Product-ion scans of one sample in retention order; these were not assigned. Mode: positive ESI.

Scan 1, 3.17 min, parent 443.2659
443.2670 | 100%; 383.2533 | 18%; 353.2399 | 3%; 323.2236 | 40%; 309.2093 | 87%

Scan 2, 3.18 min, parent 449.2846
449.2824 | 52%; 389.2681 | 28%; 367.2798 | 100%; 315.2273 | 14%; 104.9915 | 10%; 59.0633 | 23%

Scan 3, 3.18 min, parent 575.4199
531.2296 | 6%; 387.3210 | 5%; 297.3265 | 7%; 280.1611 | 100%; 279.1812 | 7%; 279.1582 | 68%; 206.0871 | 24%; 205.0894 | 35%; 150.0238 | 27%; 149.0224 | 56%

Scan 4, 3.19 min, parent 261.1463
261.1474 | 15%; 226.1452 | 21%; 203.1250 | 13%; 201.0563 | 27%; 161.1132 | 39%; 159.0281 | 18%; 148.1144 | 23%; 147.1026 | 23%; 139.9997 | 17%; 98.9787 | 100%

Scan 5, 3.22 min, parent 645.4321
645.4349 | 23%; 367.2838 | 11%; 301.1407 | 100%

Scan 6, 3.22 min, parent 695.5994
695.6005 | 29%; 580.5356 | 10%; 351.3082 | 100%; 350.3071 | 6%

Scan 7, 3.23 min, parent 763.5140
763.5187 | 100%; 727.5389 | 24%; 690.4600 | 6%; 667.4968 | 3%; 653.5048 | 14%; 635.4966 | 15%; 419.2279 | 6%; 401.2620 | 8%; 383.2422 | 6%; 309.2098 | 12%

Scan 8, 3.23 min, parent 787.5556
787.5522 | 100%; 727.5289 | 42%; 727.4777 | 10%; 667.5139 | 7%; 653.5146 | 5%; 635.5063 | 15%; 443.2658 | 75%; 401.2556 | 8%; 383.2500 | 6%; 309.2074 | 23%

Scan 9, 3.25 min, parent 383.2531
383.2563 | 73%; 365.3289 | 5%; 341.2343 | 5%; 323.2248 | 100%; 301.1411 | 56%

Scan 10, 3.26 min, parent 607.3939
607.3998 | 100%; 547.2686 | 5%; 547.2394 | 13%; 473.2264 | 14%; 338.2943 | 4%; 337.1763 | 4%; 329.2386 | 31%; 323.2447 | 13%; 323.2247 | 11%; 301.1389 | 80%

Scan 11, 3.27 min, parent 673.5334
673.5345 | 100%; 671.3888 | 7%; 664.9384 | 19%; 656.5158 | 17%; 399.2382 | 5%; 367.2704 | 18%; 329.2428 | 67%; 283.3257 | 17%; 282.3138 | 30%; 280.1662 | 6%

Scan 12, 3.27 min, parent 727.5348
727.5242 | 53%; 668.4936 | 5%; 667.5563 | 16%; 667.5155 | 100%; 607.5217 | 6%; 607.4939 | 5%; 443.2716 | 29%; 383.2634 | 8%; 383.2419 | 7%; 309.2024 | 18%

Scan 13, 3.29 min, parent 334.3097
317.3174 | 32%; 317.2977 | 100%; 317.2712 | 19%; 317.2011 | 13%; 317.1549 | 58%; 249.2204 | 15%; 139.1091 | 17%; 139.0777 | 13%; 81.0732 | 17%; 75.0443 | 22%

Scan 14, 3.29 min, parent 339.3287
339.3327 | 100%; 279.0537 | 63%; 269.3117 | 19%; 256.9673 | 70%; 256.1722 | 28%; 256.1170 | 35%; 196.1460 | 12%; 180.9808 | 12%; 107.0875 | 15%; 59.0616 | 38%

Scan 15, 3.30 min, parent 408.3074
408.3063 | 51%; 391.2856 | 62%; 362.3034 | 7%; 279.1579 | 14%; 266.1695 | 11%; 250.1775 | 31%; 221.1747 | 25%; 206.1512 | 4%; 167.0320 | 16%; 149.0231 | 100%

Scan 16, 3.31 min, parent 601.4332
601.4335 | 100%; 543.3797 | 7%; 541.3110 | 4%; 541.2448 | 7%; 525.3666 | 3%; 481.2221 | 7%; 467.1975 | 4%; 463.2939 | 5%; 413.3186 | 11%; 59.0635 | 4%

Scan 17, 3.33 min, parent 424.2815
424.2773 | 60%; 407.3406 | 19%; 406.2759 | 9%; 383.2477 | 21%; 323.2268 | 100%; 265.1391 | 9%; 237.1527 | 25%; 141.1458 | 18%; 140.1433 | 36%; 58.0692 | 9%

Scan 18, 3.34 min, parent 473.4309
473.4274 | 96%; 415.2496 | 51%; 413.2639 | 100%; 413.2370 | 45%; 413.2028 | 15%; 353.2299 | 47%; 337.2684 | 19%; 282.3179 | 32%; 88.1123 | 82%; 59.0632 | 24%

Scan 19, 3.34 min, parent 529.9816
529.9819 | 100%; 473.9126 | 18%; 417.8676 | 2%; 417.2817 | 3%; 256.2600 | 30%; 140.1436 | 6%; 58.0716 | 2%

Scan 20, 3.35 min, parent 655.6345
655.6382 | 39%; 638.3299 | 100%; 582.2911 | 8%; 582.2451 | 5%; 354.2029 | 9%; 353.1866 | 9%; 270.3164 | 78%

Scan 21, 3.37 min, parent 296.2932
296.2948 | 33%; 279.1581 | 22%; 205.0862 | 19%; 149.0235 | 100%; 121.0286 | 3%

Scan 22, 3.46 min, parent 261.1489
201.0659 | 19%; 201.0312 | 12%; 200.0264 | 17%; 159.9956 | 20%; 159.0324 | 16%; 158.9942 | 29%; 141.0036 | 25%; 140.0020 | 21%; 99.9813 | 27%; 98.9758 | 100%

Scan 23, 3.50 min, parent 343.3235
326.3199 | 8%; 325.3328 | 6%; 325.2125 | 9%; 302.1432 | 100%; 301.1403 | 20%; 298.3083 | 100%; 285.2941 | 10%; 284.2944 | 85%; 163.0728 | 6%; 59.0608 | 9%

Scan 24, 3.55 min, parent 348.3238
348.3247 | 100%; 331.2891 | 16%; 331.2390 | 4%; 331.0089 | 5%; 313.2829 | 6%; 313.2701 | 13%; 252.9937 | 6%; 239.2361 | 4%; 113.0617 | 9%; 98.9857 | 6%

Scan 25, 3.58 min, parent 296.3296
296.3311 | 100%; 279.1597 | 12%; 205.0853 | 13%; 149.0231 | 87%; 121.0288 | 3%

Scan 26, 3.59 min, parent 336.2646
336.2659 | 100%; 319.2306 | 3%; 301.2078 | 4%; 123.1157 | 3%; 89.0585 | 1%

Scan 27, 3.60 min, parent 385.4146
385.4148 | 40%; 298.3102 | 15%; 88.1132 | 100%

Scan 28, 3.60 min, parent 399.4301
399.4279 | 17%; 317.1148 | 4%; 298.3094 | 100%; 102.1287 | 52%

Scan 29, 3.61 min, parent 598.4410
598.4476 | 26%; 320.2907 | 7%; 301.3165 | 4%; 301.1405 | 100%; 300.3220 | 9%; 299.3103 | 12%; 298.3105 | 6%

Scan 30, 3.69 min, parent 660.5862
660.5914 | 59%; 539.2836 | 3%; 302.1460 | 4%; 301.1441 | 6%; 270.3141 | 100%; 270.2795 | 12%

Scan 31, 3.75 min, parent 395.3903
395.3864 | 100%; 378.3244 | 6%; 377.3443 | 3%; 377.1297 | 6%; 353.2273 | 3%; 261.0488 | 4%; 151.1512 | 11%; 149.0190 | 3%; 109.1021 | 4%; 69.0699 | 3%

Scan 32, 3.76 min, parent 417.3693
417.3660 | 100%; 400.2628 | 5%; 399.3250 | 9%; 382.3377 | 8%; 335.1270 | 5%; 292.9907 | 2%; 195.1045 | 1%; 175.0171 | 3%; 139.1132 | 3%; 129.0524 | 2%

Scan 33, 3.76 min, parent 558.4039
558.4039 | 100%; 462.9738 | 2%; 457.2794 | 11%; 401.2067 | 4%; 102.1292 | 19%; 101.1160 | 1%

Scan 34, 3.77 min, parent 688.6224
688.6185 | 64%; 671.4836 | 4%; 393.2849 | 5%; 392.2871 | 6%; 391.2814 | 15%; 298.3447 | 100%; 298.3097 | 59%; 280.1651 | 4%; 279.1591 | 5%; 149.0213 | 7%

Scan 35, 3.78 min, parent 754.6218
736.4065 | 32%; 571.4745 | 14%; 458.2967 | 16%; 457.2914 | 32%; 413.2703 | 15%; 401.2334 | 40%; 364.3273 | 23%; 298.3448 | 100%; 298.3080 | 61%; 296.3171 | 17%

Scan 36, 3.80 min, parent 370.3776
353.3395 | 51%; 352.3942 | 100%; 352.3452 | 23%; 352.3159 | 9%; 325.3243 | 11%; 314.3090 | 24%; 312.3272 | 24%; 254.2787 | 17%; 59.0633 | 49%; 57.0722 | 7%

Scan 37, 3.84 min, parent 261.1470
261.1486 | 60%; 226.1154 | 26%; 201.9739 | 32%; 201.0672 | 24%; 163.1087 | 22%; 160.0327 | 43%; 159.0343 | 14%; 99.9812 | 11%; 98.9754 | 100%; 54.9912 | 17%

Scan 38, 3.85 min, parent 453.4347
453.4413 | 100%; 436.3705 | 16%; 408.3817 | 13%; 175.1192 | 10%; 88.1154 | 7%; 59.0641 | 21%

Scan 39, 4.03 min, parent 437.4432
437.4443 | 100%; 420.3676 | 2%; 377.1278 | 14%; 364.3546 | 2%; 324.3264 | 12%; 284.3320 | 3%; 261.0431 | 4%; 217.0559 | 3%; 140.1431 | 5%; 58.0677 | 2%

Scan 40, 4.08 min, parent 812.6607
812.6669 | 100%; 627.5408 | 4%; 284.3313 | 65%

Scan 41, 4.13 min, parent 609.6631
609.6624 | 31%; 326.3408 | 26%; 285.3335 | 4%; 284.3294 | 100%

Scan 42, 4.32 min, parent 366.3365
366.3365 | 38%; 348.3270 | 7%; 279.0945 | 3%; 88.1138 | 100%

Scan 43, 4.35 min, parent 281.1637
281.1668 | 24%; 207.0891 | 14%; 206.0887 | 7%; 205.0840 | 4%; 151.0281 | 100%; 150.0261 | 74%; 149.0226 | 52%; 123.0337 | 5%; 121.0280 | 4%

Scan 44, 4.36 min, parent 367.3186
367.3193 | 100%; 349.3405 | 9%; 349.3249 | 3%; 322.3146 | 7%; 89.1163 | 25%; 88.1137 | 67%

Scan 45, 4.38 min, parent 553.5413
536.4567 | 21%; 517.2244 | 5%; 495.4863 | 100%; 478.4670 | 10%; 477.4801 | 22%; 208.1718 | 6%

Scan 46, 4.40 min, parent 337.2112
337.2097 | 60%; 279.0958 | 3%; 59.0628 | 100%

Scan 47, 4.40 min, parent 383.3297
383.3318 | 100%; 366.3507 | 1%; 366.3362 | 4%; 365.3997 | 5%; 348.3226 | 16%; 324.3195 | 1%; 301.1400 | 31%; 157.0996 | 1%; 110.0573 | 1%; 81.0694 | 1%

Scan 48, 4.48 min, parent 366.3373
366.3388 | 21%; 296.3359 | 3%; 279.0908 | 3%; 88.1133 | 100%

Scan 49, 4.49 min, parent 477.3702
460.2912 | 12%; 442.3236 | 9%; 436.3029 | 100%; 376.2812 | 53%; 149.0212 | 7%; 139.1265 | 7%; 59.0633 | 28%

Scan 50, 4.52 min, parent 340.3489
323.3210 | 8%; 305.3116 | 4%; 298.3102 | 47%; 284.2944 | 6%; 280.2982 | 10%; 254.2843 | 100%

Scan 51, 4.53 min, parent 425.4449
425.4501 | 67%; 408.3732 | 30%; 407.3564 | 12%; 339.3403 | 10%; 338.3334 | 4%; 326.3541 | 8%; 326.3291 | 17%; 88.1135 | 100%; 88.0770 | 5%; 59.0633 | 4%

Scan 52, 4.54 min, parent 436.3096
419.3110 | 27%; 391.3104 | 6%; 391.2835 | 44%; 376.2920 | 100%; 374.2672 | 7%; 279.1602 | 13%; 275.1583 | 7%; 261.1398 | 10%; 149.0234 | 57%; 71.0895 | 7%

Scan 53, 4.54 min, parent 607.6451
607.6478 | 11%; 589.5349 | 3%; 284.3361 | 4%; 270.3152 | 100%

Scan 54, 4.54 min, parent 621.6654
621.6569 | 12%; 526.2217 | 4%; 352.3468 | 4%; 296.3362 | 7%; 284.3307 | 100%; 284.2940 | 5%; 270.3129 | 8%

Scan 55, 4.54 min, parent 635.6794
635.6826 | 26%; 352.3626 | 4%; 326.3434 | 4%; 298.3442 | 100%; 298.3114 | 7%; 292.2460 | 4%

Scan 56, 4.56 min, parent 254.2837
254.2815 | 100%; 237.1735 | 12%; 153.1112 | 3%; 124.0977 | 6%; 58.0734 | 5%; 58.0645 | 1%

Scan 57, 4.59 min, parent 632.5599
632.5690 | 10%; 572.2880 | 63%; 571.2830 | 6%; 354.4079 | 100%; 326.3524 | 4%

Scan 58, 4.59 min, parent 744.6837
354.4068 | 18%; 326.3408 | 11%; 272.3214 | 25%; 271.3178 | 100%; 270.3144 | 91%

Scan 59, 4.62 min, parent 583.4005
583.4003 | 100%; 473.3113 | 3%; 417.2540 | 4%; 270.3173 | 7%; 111.0912 | 63%

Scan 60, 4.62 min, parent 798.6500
798.6523 | 100%; 473.3155 | 21%; 417.2557 | 7%; 361.1942 | 4%; 326.3416 | 92%

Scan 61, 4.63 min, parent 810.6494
810.6517 | 100%; 793.5295 | 3%; 473.3188 | 70%; 417.2556 | 20%; 389.2646 | 5%; 371.2505 | 3%; 361.1921 | 17%; 354.2509 | 4%; 338.3787 | 33%; 338.3455 | 13%

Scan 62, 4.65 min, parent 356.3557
356.3543 | 100%; 339.3464 | 34%; 338.3442 | 12%; 322.3201 | 3%; 304.3060 | 2%; 298.3082 | 10%; 280.2961 | 2%; 270.2712 | 4%; 254.2850 | 7%; 59.0624 | 13%

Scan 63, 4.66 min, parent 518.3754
518.3738 | 100%; 473.3140 | 73%; 417.2541 | 44%; 381.2954 | 4%; 361.1907 | 39%; 305.1316 | 15%; 249.0618 | 3%; 159.0657 | 2%

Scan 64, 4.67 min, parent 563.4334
563.4358 | 100%; 495.3101 | 5%; 468.1153 | 3%; 390.0585 | 7%; 390.0425 | 3%; 285.3353 | 63%; 285.1662 | 10%; 284.3270 | 55%; 229.1066 | 3%; 88.1125 | 10%

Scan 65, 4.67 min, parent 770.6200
770.6276 | 100%; 492.3336 | 4%; 475.3223 | 7%; 474.3135 | 4%; 473.3157 | 22%; 417.2614 | 4%; 361.1881 | 6%; 298.3437 | 24%; 298.3105 | 48%; 297.3347 | 4%

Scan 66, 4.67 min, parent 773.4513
773.4497 | 55%; 495.2991 | 100%; 301.1452 | 9%

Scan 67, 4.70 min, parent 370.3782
370.3766 | 100%; 353.3577 | 12%; 353.3303 | 5%; 353.1894 | 2%; 352.4030 | 4%; 352.3777 | 4%; 352.3540 | 5%; 312.3241 | 35%; 282.3199 | 10%; 59.0626 | 59%

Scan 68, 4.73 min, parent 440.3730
440.3739 | 100%; 405.3768 | 10%; 382.3730 | 3%; 356.3171 | 7%; 353.3787 | 3%; 353.3562 | 6%; 310.3122 | 4%; 268.3021 | 4%; 252.2705 | 4%; 170.0792 | 3%

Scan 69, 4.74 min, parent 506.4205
506.4179 | 77%; 489.3116 | 100%; 465.2780 | 4%; 433.2526 | 49%; 377.1894 | 43%; 321.1221 | 16%; 265.0640 | 13%; 157.1234 | 4%; 88.1133 | 56%; 88.0764 | 3%

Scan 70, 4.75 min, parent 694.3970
694.3948 | 100%; 621.2902 | 4%; 579.5341 | 43%; 416.2736 | 1%; 74.0960 | 4%

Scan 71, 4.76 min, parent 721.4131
721.4229 | 100%; 661.4391 | 6%; 606.5745 | 4%; 606.5616 | 9%; 606.5300 | 9%; 443.3063 | 7%; 442.3158 | 2%; 101.1087 | 13%; 101.0753 | 5%; 100.1187 | 2%

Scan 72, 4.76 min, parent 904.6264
904.6298 | 100%; 887.6885 | 4%; 719.4938 | 1%; 621.3183 | 9%; 621.2886 | 5%; 284.3307 | 49%

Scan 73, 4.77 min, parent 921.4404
921.4447 | 66%; 863.5125 | 3%; 643.2892 | 100%; 301.1424 | 18%

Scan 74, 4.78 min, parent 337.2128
337.2103 | 56%; 319.3521 | 3%; 319.3354 | 6%; 279.0958 | 8%; 267.2673 | 5%; 123.1185 | 3%; 109.1008 | 4%; 97.1046 | 4%; 59.0628 | 100%; 57.0715 | 6%

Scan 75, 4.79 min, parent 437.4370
437.4361 | 100%; 420.3163 | 32%; 392.2821 | 18%; 377.1262 | 74%; 276.1666 | 8%; 261.0481 | 14%; 261.0364 | 10%; 217.0516 | 11%; 149.0204 | 20%; 88.1132 | 14%

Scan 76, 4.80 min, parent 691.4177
691.4121 | 38%; 413.2642 | 100%; 301.1399 | 30%; 184.0727 | 34%

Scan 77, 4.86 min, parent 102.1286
102.1291 | 100%; 60.0834 | 28%; 60.0479 | 94%

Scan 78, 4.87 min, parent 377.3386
377.3394 | 100%; 342.3097 | 3%; 317.0129 | 4%; 261.0414 | 7%; 256.9674 | 18%; 235.0606 | 1%; 149.0217 | 1%; 110.0987 | 3%; 99.0947 | 3%; 59.0710 | 2%

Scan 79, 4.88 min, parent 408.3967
391.2859 | 73%; 279.1604 | 8%; 261.1502 | 4%; 167.0335 | 13%; 149.0232 | 100%; 113.1343 | 5%; 71.0866 | 3%

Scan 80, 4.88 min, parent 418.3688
418.3717 | 100%; 401.3427 | 9%; 401.3227 | 4%; 401.2134 | 9%; 400.3658 | 17%; 400.3500 | 13%; 383.3386 | 7%; 335.2030 | 3%; 296.2967 | 12%; 254.2855 | 13%

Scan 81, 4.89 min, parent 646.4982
611.4464 | 4%; 587.3385 | 4%; 389.2689 | 12%; 371.2617 | 18%; 368.4245 | 22%; 368.3510 | 100%; 353.2500 | 9%; 325.2552 | 3%; 256.2998 | 5%; 88.1129 | 6%

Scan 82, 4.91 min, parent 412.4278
395.3851 | 46%; 394.4060 | 26%; 354.3731 | 100%; 338.3779 | 65%; 330.2351 | 16%; 324.3292 | 12%; 311.1200 | 13%; 298.3209 | 14%; 284.2915 | 42%; 59.0615 | 35%

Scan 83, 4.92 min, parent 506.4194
506.4172 | 100%; 489.3312 | 79%; 433.2722 | 16%; 433.2516 | 3%; 432.2754 | 4%; 377.2158 | 21%; 377.1828 | 5%; 376.2120 | 10%; 320.1455 | 4%; 88.1129 | 52%

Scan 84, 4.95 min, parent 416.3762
399.3466 | 100%; 398.2812 | 5%; 381.3598 | 10%; 381.3448 | 9%; 300.3221 | 6%; 255.1943 | 29%; 129.0540 | 20%; 127.1461 | 5%; 111.0444 | 9%; 88.1131 | 6%

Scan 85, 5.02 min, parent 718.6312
603.5334 | 14%; 300.3253 | 100%; 185.0761 | 16%; 184.0730 | 80%

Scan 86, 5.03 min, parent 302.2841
302.2840 | 100%; 133.0890 | 3%; 132.0801 | 4%; 119.0747 | 1%; 118.0664 | 2%

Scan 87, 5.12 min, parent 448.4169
448.4198 | 63%; 431.3752 | 6%; 431.3438 | 10%; 430.3843 | 3%; 413.2967 | 6%; 402.3716 | 22%; 378.3740 | 100%; 320.2812 | 6%; 149.0223 | 4%

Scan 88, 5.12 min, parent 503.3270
503.3332 | 100%; 447.2874 | 6%; 447.2584 | 50%; 391.1992 | 36%; 363.1664 | 12%; 335.1357 | 10%; 307.1053 | 22%; 251.0412 | 19%; 59.0651 | 4%

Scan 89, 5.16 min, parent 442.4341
442.4286 | 100%; 425.3955 | 10%; 425.3176 | 13%; 424.3740 | 24%; 384.3294 | 6%; 327.2859 | 9%; 296.3032 | 17%; 155.0309 | 8%; 88.1122 | 23%; 59.0623 | 34%

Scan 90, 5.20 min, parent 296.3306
296.3313 | 25%; 279.1588 | 19%; 205.0855 | 17%; 149.0234 | 100%; 121.0288 | 4%

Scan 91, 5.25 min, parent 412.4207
412.4210 | 100%; 395.3877 | 15%; 394.4272 | 7%; 394.3904 | 2%; 356.3469 | 36%; 352.3571 | 7%; 338.3398 | 8%; 284.2966 | 8%; 282.3250 | 2%; 59.0621 | 2%

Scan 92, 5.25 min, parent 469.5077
469.5143 | 41%; 467.9219 | 5%; 452.4516 | 15%; 452.4049 | 20%; 409.2714 | 6%; 382.4079 | 5%; 368.3876 | 100%; 284.2991 | 12%; 225.2233 | 6%; 102.1293 | 33%

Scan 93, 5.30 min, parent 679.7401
679.7457 | 10%; 368.3886 | 25%; 340.3574 | 100%; 312.3625 | 26%; 185.0763 | 9%; 184.0731 | 46%

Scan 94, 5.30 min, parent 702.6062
312.3625 | 100%; 185.0755 | 12%; 184.0730 | 69%

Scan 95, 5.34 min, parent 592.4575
592.4606 | 36%; 322.1644 | 6%; 314.3685 | 58%; 313.3641 | 100%; 312.3617 | 60%; 278.1830 | 3%

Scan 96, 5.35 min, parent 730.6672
730.6628 | 36%; 533.4935 | 6%; 391.2804 | 27%; 340.3932 | 100%; 340.3561 | 11%; 312.3601 | 59%; 184.0744 | 7%; 167.0302 | 4%; 149.0201 | 6%

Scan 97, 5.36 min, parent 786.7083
728.5159 | 4%; 601.5151 | 100%; 600.5016 | 4%; 402.3736 | 11%; 367.3350 | 17%; 312.3641 | 6%

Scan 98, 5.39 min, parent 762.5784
704.5219 | 100%; 621.5403 | 5%; 577.5068 | 39%; 576.5037 | 4%; 575.5152 | 3%; 184.0737 | 19%

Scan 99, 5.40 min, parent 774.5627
774.5624 | 100%; 772.0804 | 7%; 738.5036 | 2%; 648.5231 | 3%; 602.5161 | 2%; 591.4975 | 2%; 589.5082 | 2%; 354.2834 | 7%; 312.3713 | 7%; 184.0725 | 10%

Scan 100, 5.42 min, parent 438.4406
420.4185 | 14%; 420.3939 | 14%; 397.2909 | 37%; 380.3908 | 100%; 378.1405 | 11%; 378.1187 | 21%; 285.1699 | 7%; 239.1504 | 17%; 88.1093 | 6%; 59.0628 | 16%

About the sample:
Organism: Mus musculus
This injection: strain: C57BL/6; time: 16 weeks of age; material: dorsal root ganglia; treatment: high-fat diet plus streptozotocin
Data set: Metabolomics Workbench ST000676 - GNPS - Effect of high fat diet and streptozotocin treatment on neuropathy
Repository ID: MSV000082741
